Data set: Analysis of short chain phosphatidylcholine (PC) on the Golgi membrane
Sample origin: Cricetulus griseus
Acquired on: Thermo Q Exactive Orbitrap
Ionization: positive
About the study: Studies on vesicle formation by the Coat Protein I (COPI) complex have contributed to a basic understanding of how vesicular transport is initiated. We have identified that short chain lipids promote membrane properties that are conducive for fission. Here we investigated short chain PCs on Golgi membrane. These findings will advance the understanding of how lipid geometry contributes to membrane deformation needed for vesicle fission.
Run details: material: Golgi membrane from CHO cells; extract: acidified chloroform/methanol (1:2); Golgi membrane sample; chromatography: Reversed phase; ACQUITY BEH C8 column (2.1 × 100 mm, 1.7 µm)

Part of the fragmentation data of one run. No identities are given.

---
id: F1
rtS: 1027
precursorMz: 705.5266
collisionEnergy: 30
mz: [86.097,184.073,185.076]
i: [4,100,5]

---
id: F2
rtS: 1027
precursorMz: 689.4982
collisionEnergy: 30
mz: [86.097,184.073,185.076,547.471]
i: [4,100,4,3]

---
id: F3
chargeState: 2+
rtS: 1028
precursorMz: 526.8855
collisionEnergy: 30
mz: [81.070,84.081,120.057,122.054,123.117,166.159,202.107,284.185,311.294,368.352,369.355,567.363,851.635,852.637]
i: [13,21,100,37,38,8,29,11,9,69,18,9,16,9]

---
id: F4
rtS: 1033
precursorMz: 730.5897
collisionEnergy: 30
mz: [86.097,184.073]
i: [4,100]

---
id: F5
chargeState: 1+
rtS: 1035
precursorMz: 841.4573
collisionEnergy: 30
mz: [83.050,184.073,353.187,369.182,393.086,561.143,562.145,617.205,618.208,673.268,674.272,729.331,730.335,785.392]
i: [4,35,12,6,13,14,4,100,31,86,37,28,15,4]

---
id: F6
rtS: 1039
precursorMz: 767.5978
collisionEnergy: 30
mz: [86.097,184.073,185.076]
i: [5,100,5]

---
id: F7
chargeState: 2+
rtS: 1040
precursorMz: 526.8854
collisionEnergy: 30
mz: [81.070,84.081,120.057,122.054,123.117,166.159,202.107,284.185,311.294,368.352,369.355,567.364,851.634,852.638]
i: [12,23,100,35,40,8,33,12,11,67,20,9,13,8]

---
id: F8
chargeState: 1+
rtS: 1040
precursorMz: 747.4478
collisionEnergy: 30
mz: [86.097,165.031,184.073,185.076,186.077,353.187,691.388]
i: [6,4,100,17,4,10,5]

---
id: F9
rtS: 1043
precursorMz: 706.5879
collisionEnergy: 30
mz: [86.097,184.073,185.077]
i: [5,100,7]

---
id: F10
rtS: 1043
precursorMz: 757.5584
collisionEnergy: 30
mz: [86.097,184.073]
i: [5,100]

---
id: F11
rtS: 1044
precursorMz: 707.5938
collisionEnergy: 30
mz: [86.097,184.073,185.077]
i: [5,100,9]

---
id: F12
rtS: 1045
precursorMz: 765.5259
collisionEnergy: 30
mz: [81.070,86.097,95.086,184.073,185.076,578.521]
i: [3,5,3,100,5,4]
